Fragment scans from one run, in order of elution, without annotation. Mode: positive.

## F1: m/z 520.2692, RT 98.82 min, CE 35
503.196,9|502.500,32|489.265,100|488.554,26|486.487,6|
474.761,10|462.194,5|461.513,17|460.778,8|457.517,6|
431.276,10|369.176,10|335.953,6|292.995,12

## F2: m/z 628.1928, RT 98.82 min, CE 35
610.655,30|609.822,100|608.998,44|593.006,49|567.155,37|
554.263,40|537.369,34|444.889,50|372.217,31|371.010,57|
355.078,33|343.186,30|329.297,29|293.259,41

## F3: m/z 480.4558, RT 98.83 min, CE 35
463.327,100|462.490,68|445.037,18|436.453,50|435.329,29|
423.332,35|422.194,55|421.184,50|367.052,24|352.897,19|
351.229,19|334.211,29|295.067,21|195.183,21

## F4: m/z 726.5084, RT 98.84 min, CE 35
709.723,26|708.955,70|707.815,12|690.464,9|683.599,8|
666.466,13|597.621,100|596.967,9|423.219,8|413.372,9|
411.340,9|396.306,8|355.409,9|323.310,9

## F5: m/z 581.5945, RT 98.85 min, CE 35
564.203,48|563.424,100|535.127,30|521.348,53|493.215,34|
461.359,24|409.182,21|405.299,26|393.277,39|379.338,26|
367.345,39|351.385,23|327.289,26|283.339,22

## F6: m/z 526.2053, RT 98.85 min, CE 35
509.378,79|508.393,100|507.228,67|480.354,26|467.498,28|
465.181,22|463.284,21|437.345,24|411.339,40|392.994,15|
382.334,19|363.172,23|351.286,46|200.947,15

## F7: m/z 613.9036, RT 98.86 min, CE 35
597.241,24|595.985,84|595.272,100|568.290,27|553.411,34|
523.433,20|485.562,27|483.312,17|381.277,15|374.850,16|
337.269,20|308.812,15|307.329,29|250.939,15

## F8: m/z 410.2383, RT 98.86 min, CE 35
394.323,17|393.454,16|391.672,100|374.140,17|368.655,11|
354.359,8|352.114,25|350.241,25|338.860,14|327.280,12|
292.321,39|278.255,16|236.262,10|196.012,9

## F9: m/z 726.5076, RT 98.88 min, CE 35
709.469,34|708.843,32|695.409,17|691.061,44|652.078,20|
641.237,18|638.929,14|597.534,100|579.174,13|539.226,14|
503.459,23|450.498,12|407.449,12|353.708,15

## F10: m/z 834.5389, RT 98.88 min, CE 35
817.252,100|799.409,23|781.520,8|763.316,7|745.331,8|
608.216,5|591.594,39|590.887,19|573.517,51|561.266,12|
539.138,18|335.202,24|281.277,4|261.271,11

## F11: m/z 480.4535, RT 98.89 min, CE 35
463.235,36|462.331,100|434.334,35|430.857,31|423.214,74|
422.082,22|418.452,52|393.454,27|392.307,35|388.666,40|
379.359,35|378.442,47|351.218,41|237.196,28

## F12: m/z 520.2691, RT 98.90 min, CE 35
504.142,7|503.449,16|502.340,50|501.358,24|489.158,100|
484.450,8|474.773,7|462.536,11|461.307,14|459.266,12|
369.260,13|340.885,6|337.339,6|254.167,8

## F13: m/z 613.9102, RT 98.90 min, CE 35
596.222,21|595.442,100|578.016,16|568.555,27|567.460,31|
560.646,16|555.402,18|553.007,36|537.174,14|511.286,16|
483.108,16|469.341,16|351.264,21|307.264,29

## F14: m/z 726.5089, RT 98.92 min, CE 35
709.935,8|709.242,51|708.267,20|695.612,8|690.698,7|
666.358,7|652.395,8|647.686,14|641.923,7|597.300,100|
561.376,7|537.295,13|441.403,7|233.837,10

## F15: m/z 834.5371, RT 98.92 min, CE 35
817.185,100|799.481,45|781.613,7|745.246,19|591.306,45|
573.489,79|561.358,23|542.498,9|539.211,26|353.234,9|
335.313,32|331.359,7|313.332,40|261.123,10

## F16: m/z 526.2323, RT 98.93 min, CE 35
509.210,62|508.339,100|507.261,24|484.342,54|480.291,29|
479.244,21|452.236,14|439.040,13|438.211,16|417.077,19|
398.164,12|371.033,15|366.404,13|311.317,14

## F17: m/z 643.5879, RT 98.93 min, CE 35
627.298,100|626.687,29|600.409,4|591.063,4|585.416,4|
584.537,5|549.321,4|503.229,3|485.335,5|459.189,7|
458.387,4|365.354,4|309.311,6|296.130,4

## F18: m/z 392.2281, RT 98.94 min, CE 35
375.336,13|374.371,100|373.452,30|357.166,18|334.334,14|
281.231,12|248.260,12|247.239,12|229.178,13|224.228,19|
208.197,16|178.214,15|148.972,16|133.091,12

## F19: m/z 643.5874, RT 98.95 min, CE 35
627.310,100|626.524,34|609.256,6|608.467,6|591.010,5|
583.183,6|577.221,6|572.952,4|459.303,18|406.910,5|
309.187,5|301.112,7|269.114,5|267.045,7

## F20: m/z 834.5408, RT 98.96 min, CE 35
817.385,82|816.771,29|799.446,48|781.794,12|763.301,10|
740.986,11|634.943,10|591.261,100|573.510,81|561.310,44|
539.433,32|335.343,23|313.366,47|243.223,11

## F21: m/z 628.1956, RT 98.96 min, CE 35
611.154,24|610.536,97|609.519,100|591.304,22|568.561,23|
560.557,32|540.966,25|539.597,23|495.080,28|439.060,29|
437.163,47|422.424,27|415.295,27|222.836,22

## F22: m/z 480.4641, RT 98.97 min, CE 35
463.322,100|462.266,39|445.105,11|423.443,16|422.339,34|
420.404,24|418.379,12|404.811,13|362.333,12|353.146,16|
311.363,12|307.165,9|295.239,9|264.006,9

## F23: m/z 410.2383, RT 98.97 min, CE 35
394.719,11|392.406,100|391.441,33|382.156,9|376.045,13|
374.948,10|368.732,7|351.424,11|350.257,23|334.321,7|
307.286,11|238.163,6|233.037,7|228.265,7

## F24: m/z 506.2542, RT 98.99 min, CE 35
488.541,100|487.448,26|470.799,16|469.105,13|460.256,32|
448.205,41|446.311,29|444.400,19|440.420,23|404.223,13|
392.427,17|364.187,16|314.916,14|183.202,13

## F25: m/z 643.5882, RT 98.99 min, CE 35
627.202,100|626.592,28|608.878,9|607.382,3|585.045,6|
583.305,5|570.541,4|556.146,4|486.516,4|459.185,9|
398.231,5|354.279,4|301.106,4|253.196,3

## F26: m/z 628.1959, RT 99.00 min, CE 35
611.560,49|610.271,98|609.251,63|593.057,37|592.232,52|
583.634,32|582.322,29|567.418,56|382.401,32|376.935,25|
375.387,100|374.196,22|371.263,22|355.176,29

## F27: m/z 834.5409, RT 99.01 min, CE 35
818.434,51|817.830,46|800.480,31|782.649,21|775.568,37|
592.369,64|574.520,100|573.724,17|562.459,18|561.321,20|
540.192,34|539.108,22|335.250,18|313.237,47

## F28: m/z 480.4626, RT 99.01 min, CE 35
463.457,100|441.975,25|439.896,58|435.322,26|434.498,79|
423.345,97|422.337,73|420.504,49|418.802,24|409.340,31|
350.030,26|340.219,23|249.926,37|141.106,24

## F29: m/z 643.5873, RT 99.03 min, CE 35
626.176,42|625.240,100|607.856,22|597.405,21|585.545,44|
583.443,33|565.383,20|555.668,21|513.084,34|384.180,34|
355.144,35|325.352,35|295.099,33|280.182,27

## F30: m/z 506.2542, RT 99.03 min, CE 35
488.397,100|487.406,24|460.515,18|448.472,18|447.422,31|
445.485,19|444.389,15|415.972,26|402.228,12|389.208,21|
376.298,23|351.122,16|331.277,23|323.147,15

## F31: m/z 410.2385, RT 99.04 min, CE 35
392.291,100|391.307,12|374.296,7|352.270,10|351.242,9|
349.408,8|334.313,6|296.369,12|292.188,6|291.110,6|
272.111,9|254.151,10|247.185,6|150.066,6

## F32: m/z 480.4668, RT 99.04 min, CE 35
463.552,24|462.462,100|461.534,19|445.118,18|431.729,17|
419.066,32|390.079,16|366.368,13|326.167,21|323.310,24|
295.358,28|279.281,14|267.925,14|201.052,16

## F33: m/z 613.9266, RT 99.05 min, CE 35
597.361,17|596.390,50|595.356,100|577.400,20|564.403,20|
553.245,62|539.339,25|483.420,30|455.516,22|441.335,22|
425.396,19|309.112,24|294.984,19|253.145,23

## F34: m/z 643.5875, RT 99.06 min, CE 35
626.714,14|625.451,100|608.492,13|607.793,18|599.456,25|
585.617,51|569.221,12|512.723,14|511.365,15|485.435,24|
473.688,12|269.194,18|267.258,17|233.086,17

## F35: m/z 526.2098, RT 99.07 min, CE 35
509.365,51|508.451,44|507.454,100|491.250,21|480.363,30|
468.400,19|467.229,83|465.466,17|427.180,17|414.171,17|
412.394,22|363.296,14|353.250,21|207.978,17

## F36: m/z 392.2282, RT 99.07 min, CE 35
375.074,82|374.143,100|364.333,21|357.002,33|356.375,40|
350.329,39|349.666,14|347.995,14|346.341,24|333.078,29|
332.377,17|252.042,15|226.739,12|149.933,18

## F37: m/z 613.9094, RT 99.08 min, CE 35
597.439,53|596.609,53|595.935,50|595.260,100|539.356,37|
538.409,32|497.369,37|495.254,34|483.444,36|481.131,39|
425.179,40|397.281,40|309.334,34|262.140,34

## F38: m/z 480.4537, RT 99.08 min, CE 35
463.281,75|462.381,100|461.304,27|434.204,30|423.371,44|
422.240,33|421.120,26|420.221,57|417.986,29|401.959,22|
366.327,31|350.149,23|326.395,22|324.390,29

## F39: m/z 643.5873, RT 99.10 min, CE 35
626.068,82|625.466,100|608.298,22|585.588,17|583.622,25|
511.335,17|479.553,15|455.170,37|437.224,14|429.228,14|
267.117,14|246.878,19|209.017,21|192.797,14

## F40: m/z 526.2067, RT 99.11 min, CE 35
509.331,100|508.449,91|507.500,80|495.272,21|490.995,34|
468.190,48|465.969,28|408.376,32|389.263,17|362.305,24|
340.313,19|339.282,20|298.220,28|293.173,18

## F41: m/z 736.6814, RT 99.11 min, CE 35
719.422,100|718.435,56|701.366,34|700.480,42|687.171,25|
683.724,16|678.764,16|676.537,51|605.582,14|480.312,35|
464.764,26|349.431,21|340.933,17|305.279,15

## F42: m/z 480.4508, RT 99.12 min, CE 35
463.497,100|462.360,96|444.537,33|443.476,20|423.248,22|
421.260,20|420.338,58|406.221,20|391.748,28|381.222,18|
349.093,28|321.215,19|293.325,28|226.167,19

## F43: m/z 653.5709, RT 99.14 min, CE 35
636.469,15|635.427,100|617.477,13|565.421,19|521.309,17|
505.529,11|471.453,11|463.178,13|447.173,14|401.398,21|
389.432,11|383.263,36|350.694,15|201.163,18

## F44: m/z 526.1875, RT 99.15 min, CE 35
509.477,54|508.392,100|507.052,41|484.994,54|480.330,26|
479.524,30|471.561,37|467.293,24|466.462,63|465.389,50|
459.658,21|353.312,58|351.348,21|190.231,25

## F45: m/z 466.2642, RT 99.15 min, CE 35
449.376,16|448.438,100|447.328,87|431.327,37|430.413,70|
420.392,4|419.774,6|412.283,9|407.207,5|366.307,9|
338.267,4|292.343,4|270.004,6|233.125,4

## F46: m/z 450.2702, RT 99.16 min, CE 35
433.379,13|432.411,100|419.380,30|414.998,43|406.817,20|
404.377,15|402.092,17|391.356,61|388.372,12|373.114,19|
335.115,16|278.150,36|210.208,13|141.176,13

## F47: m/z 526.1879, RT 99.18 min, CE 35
509.277,76|508.391,100|507.498,56|480.419,49|477.460,21|
468.309,17|464.015,39|448.416,23|422.982,17|410.193,23|
393.400,18|354.191,19|351.414,26|255.240,19

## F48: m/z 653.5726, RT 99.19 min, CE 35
635.602,100|634.991,30|617.734,13|593.335,27|579.447,24|
523.442,15|507.129,13|465.313,12|463.426,15|401.458,13|
383.327,48|373.226,18|333.299,17|201.097,14

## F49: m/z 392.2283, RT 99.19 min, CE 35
375.067,15|374.306,100|356.366,18|353.343,6|339.251,15|
333.366,8|332.317,6|322.379,6|302.346,9|279.995,10|
221.234,6|168.952,9|163.035,6|115.020,6

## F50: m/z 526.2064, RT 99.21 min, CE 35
509.126,100|508.371,47|507.453,82|491.077,34|477.262,37|
465.459,29|463.067,17|437.102,30|426.317,28|395.105,16|
333.174,20|327.181,26|296.085,18|238.976,23

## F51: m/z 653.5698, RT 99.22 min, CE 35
636.423,24|635.347,100|595.110,14|593.532,47|575.421,15|
565.184,17|437.453,21|409.333,19|406.788,17|401.302,25|
383.349,86|341.337,13|333.230,14|270.985,15

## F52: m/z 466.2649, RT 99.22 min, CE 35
449.399,41|448.446,97|447.518,100|431.502,21|430.433,58|
412.706,12|408.360,4|396.732,3|378.335,10|363.279,5|
352.153,6|331.660,6|291.319,5|226.216,3

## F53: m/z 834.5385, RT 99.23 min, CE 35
818.130,100|817.437,30|800.484,59|777.401,16|761.781,26|
592.310,61|575.167,16|574.355,51|562.428,24|561.469,19|
335.380,18|334.740,18|314.250,41|313.330,48

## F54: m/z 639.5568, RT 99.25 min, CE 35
622.372,10|621.422,100|611.541,28|583.510,8|579.355,10|
565.364,14|551.464,10|495.106,9|406.744,22|389.363,40|
387.262,8|347.217,8|311.674,11|249.244,15

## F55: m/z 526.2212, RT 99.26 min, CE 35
508.594,100|507.528,43|495.211,32|477.233,71|467.787,37|
466.488,26|438.440,24|424.304,19|393.845,18|392.262,17|
374.293,21|312.012,18|284.158,17|211.140,18

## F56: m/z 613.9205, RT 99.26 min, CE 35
596.491,100|595.308,100|594.291,32|585.672,62|567.720,31|
553.252,79|539.294,54|525.300,49|523.610,47|481.232,46|
423.223,33|409.221,51|399.064,32|321.177,30

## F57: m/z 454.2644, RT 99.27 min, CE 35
440.121,13|436.334,100|426.328,14|423.403,12|418.430,24|
408.251,19|396.161,16|395.315,24|394.096,16|364.987,14|
334.098,18|308.018,16|282.260,16|232.995,14

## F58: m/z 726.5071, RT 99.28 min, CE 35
709.539,34|708.829,49|708.003,12|695.475,12|691.226,22|
684.790,6|681.651,13|680.759,8|677.092,14|597.490,100|
452.250,9|447.177,10|418.396,10|299.759,6

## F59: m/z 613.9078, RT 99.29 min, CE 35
597.271,41|596.522,63|595.833,92|595.190,100|578.394,45|
577.430,40|567.280,30|565.970,34|554.411,42|553.244,36|
546.528,32|539.131,34|439.116,31|307.206,35

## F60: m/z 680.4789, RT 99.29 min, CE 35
663.161,30|662.267,100|645.436,17|644.550,13|633.989,30|
624.694,18|620.378,36|606.548,23|593.476,14|520.025,12|
491.328,17|465.468,23|356.173,13|325.183,16

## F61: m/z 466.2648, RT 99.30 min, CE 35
449.471,14|448.423,73|447.451,100|431.353,17|430.470,66|
422.282,5|412.501,17|408.454,5|407.282,9|396.675,6|
362.138,5|293.314,5|250.280,5|135.181,6

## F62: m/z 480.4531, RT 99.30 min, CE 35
463.339,53|462.550,100|442.053,22|423.452,26|412.743,27|
393.251,48|363.318,25|352.292,20|350.070,27|332.101,29|
318.731,26|313.218,23|298.230,23|251.164,51

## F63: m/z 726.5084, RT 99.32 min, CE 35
709.373,55|708.538,49|695.454,7|691.294,11|676.944,17|
648.244,12|647.149,7|627.359,14|613.047,10|597.596,100|
596.879,18|559.325,8|440.864,7|400.338,7

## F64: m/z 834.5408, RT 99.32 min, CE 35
817.867,18|817.080,100|799.601,15|788.367,8|781.415,11|
591.128,32|573.545,84|561.306,25|539.338,31|415.047,5|
353.429,6|335.063,22|303.183,5|243.279,6

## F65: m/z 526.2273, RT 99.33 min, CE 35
509.411,100|507.551,27|484.037,17|476.309,14|467.894,16|
438.248,17|428.196,19|415.077,13|393.012,13|355.297,28|
327.268,16|278.202,33|229.278,17|177.149,15

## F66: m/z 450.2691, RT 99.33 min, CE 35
432.405,100|431.313,21|423.197,22|415.011,32|406.375,37|
393.202,25|392.293,41|390.222,51|358.832,17|345.165,20|
304.164,24|300.237,42|293.068,21|136.963,19

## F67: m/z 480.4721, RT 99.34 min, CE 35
463.221,40|462.199,100|445.082,15|444.367,30|437.215,10|
435.092,10|434.029,12|423.470,23|422.290,14|419.858,18|
404.081,10|393.064,37|279.228,15|239.274,9

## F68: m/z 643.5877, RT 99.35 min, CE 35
627.260,100|626.380,49|608.675,24|586.616,9|583.449,12|
557.536,11|555.549,11|547.668,8|540.873,9|523.125,21|
496.313,8|456.049,10|370.976,10|229.080,8

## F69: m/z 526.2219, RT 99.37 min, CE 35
509.173,100|507.396,31|506.712,30|491.222,35|486.302,26|
477.429,35|468.358,43|466.377,35|451.056,29|368.314,27|
326.123,33|296.284,58|293.115,26|276.104,30

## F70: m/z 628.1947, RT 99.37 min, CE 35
611.410,33|610.378,100|609.386,97|594.088,32|592.955,29|
582.413,44|579.183,40|532.219,32|480.659,31|438.442,33|
405.356,30|375.231,44|371.036,29|311.318,30

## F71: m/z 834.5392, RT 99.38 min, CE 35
819.028,100|801.464,69|778.254,18|776.827,28|765.698,13|
593.406,18|575.532,99|563.055,58|558.610,10|541.416,18|
539.234,66|337.189,30|331.304,12|313.344,86

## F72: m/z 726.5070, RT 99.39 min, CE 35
709.670,13|708.976,100|691.261,15|690.422,14|652.372,8|
622.441,8|605.476,11|597.520,79|595.379,10|561.595,10|
540.256,8|534.331,8|527.289,8|435.365,8

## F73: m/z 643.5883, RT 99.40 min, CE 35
627.320,100|626.422,74|625.472,19|609.266,44|608.520,52|
591.172,40|583.262,20|567.559,24|558.749,20|537.501,19|
397.224,35|393.167,19|389.093,32|215.162,23

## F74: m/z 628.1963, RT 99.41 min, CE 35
611.102,100|610.364,92|609.432,69|592.483,41|577.961,44|
565.525,25|552.445,30|546.006,23|533.235,36|515.816,35|
454.125,25|375.154,53|355.117,36|283.351,24

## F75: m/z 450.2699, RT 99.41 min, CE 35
439.355,16|432.302,100|429.699,22|392.360,34|391.438,18|
390.269,17|389.035,26|362.911,14|349.411,13|320.731,17|
309.118,19|232.246,17|208.231,14|195.192,12

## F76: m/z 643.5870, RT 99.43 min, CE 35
627.403,89|626.719,100|608.961,38|598.655,15|573.328,25|
549.061,13|524.947,14|523.212,50|429.053,15|419.304,18|
401.420,17|370.962,14|361.936,13|346.911,14

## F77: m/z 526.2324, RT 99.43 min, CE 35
509.482,71|508.494,100|507.437,28|494.725,47|481.408,22|
479.699,36|477.547,21|474.676,29|468.473,31|466.211,29|
438.114,30|324.323,20|294.942,24|235.217,34

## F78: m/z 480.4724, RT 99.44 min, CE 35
463.395,81|462.321,100|438.177,15|436.191,16|435.408,15|
423.305,47|421.843,17|420.321,18|403.490,26|393.385,29|
382.386,16|365.406,26|350.091,17|165.184,17

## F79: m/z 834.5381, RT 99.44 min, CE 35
819.602,32|818.677,37|801.424,18|790.320,12|692.315,12|
610.357,13|575.497,100|563.343,40|539.299,62|465.334,13|
454.415,10|314.345,10|313.348,83|262.003,14

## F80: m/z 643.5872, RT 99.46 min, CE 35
626.434,25|625.598,100|607.970,21|590.121,21|576.256,33|
571.233,28|569.430,30|555.710,17|545.753,32|531.228,44|
495.231,66|455.492,16|409.207,19|381.283,18

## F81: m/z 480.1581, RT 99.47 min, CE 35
462.397,47|461.437,100|436.416,18|435.460,17|434.186,23|
420.966,47|419.729,16|419.049,80|405.302,21|393.417,18|
391.389,26|365.396,16|251.280,19|151.084,26

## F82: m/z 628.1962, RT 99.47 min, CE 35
610.501,84|609.707,95|593.314,95|568.090,60|567.454,100|
558.557,60|556.508,59|446.238,69|445.116,71|393.145,98|
382.260,68|339.139,86|335.239,79|278.306,63

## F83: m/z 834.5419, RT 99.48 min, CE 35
819.722,18|818.843,23|801.554,12|776.253,18|593.566,11|
592.855,16|583.562,9|575.362,100|563.359,27|539.336,55|
478.493,10|465.555,12|337.395,35|313.379,84

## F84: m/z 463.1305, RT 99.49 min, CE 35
445.278,100|444.514,75|419.761,30|405.378,71|403.251,41|
391.422,26|375.444,56|330.306,20|293.126,33|210.883,22|
207.062,28|194.014,28|193.011,38|191.864,23

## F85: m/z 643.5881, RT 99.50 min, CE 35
625.448,100|599.426,20|585.462,30|555.373,17|553.293,15|
513.406,12|494.200,12|471.249,12|423.351,16|398.883,21|
391.193,16|371.174,19|325.212,17|309.202,23

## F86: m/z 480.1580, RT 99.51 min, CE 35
462.465,30|461.438,100|444.419,9|443.263,8|438.719,10|
435.311,12|433.437,9|421.369,38|419.337,13|405.466,14|
389.231,24|377.156,18|356.299,9|256.277,8

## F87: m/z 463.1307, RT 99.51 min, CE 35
446.255,11|445.394,100|444.761,24|405.356,15|403.299,28|
401.244,19|375.332,15|347.054,15|335.196,12|291.283,11|
253.076,11|195.089,13|194.034,18|192.990,19

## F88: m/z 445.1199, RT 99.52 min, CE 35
429.012,100|427.459,52|426.409,31|413.235,29|389.161,32|
381.006,32|373.233,23|372.284,21|371.364,51|357.327,23|
317.348,27|285.339,21|192.168,27|190.230,22

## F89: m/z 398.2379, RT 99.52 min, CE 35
388.997,5|380.372,100|363.277,6|357.345,8|353.658,6|
352.071,10|338.248,7|328.033,13|278.925,5|250.129,6|
208.947,9|187.855,6|176.927,7|123.046,9

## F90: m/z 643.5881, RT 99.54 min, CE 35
626.712,17|625.647,100|624.800,33|581.403,16|555.518,15|
527.460,12|457.540,19|453.501,19|437.344,12|399.066,12|
341.197,12|339.379,17|325.128,16|265.201,16

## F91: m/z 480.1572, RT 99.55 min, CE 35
462.544,35|461.354,100|435.444,16|422.511,22|421.393,38|
420.412,33|419.442,33|392.331,18|391.419,15|379.208,18|
363.174,16|351.042,18|348.250,18|321.311,19

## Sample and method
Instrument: LTQ-FT (Thermo Fisher Scientific)
Run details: blank or medium control
Title: LC-MS analysis of parsley
Accession: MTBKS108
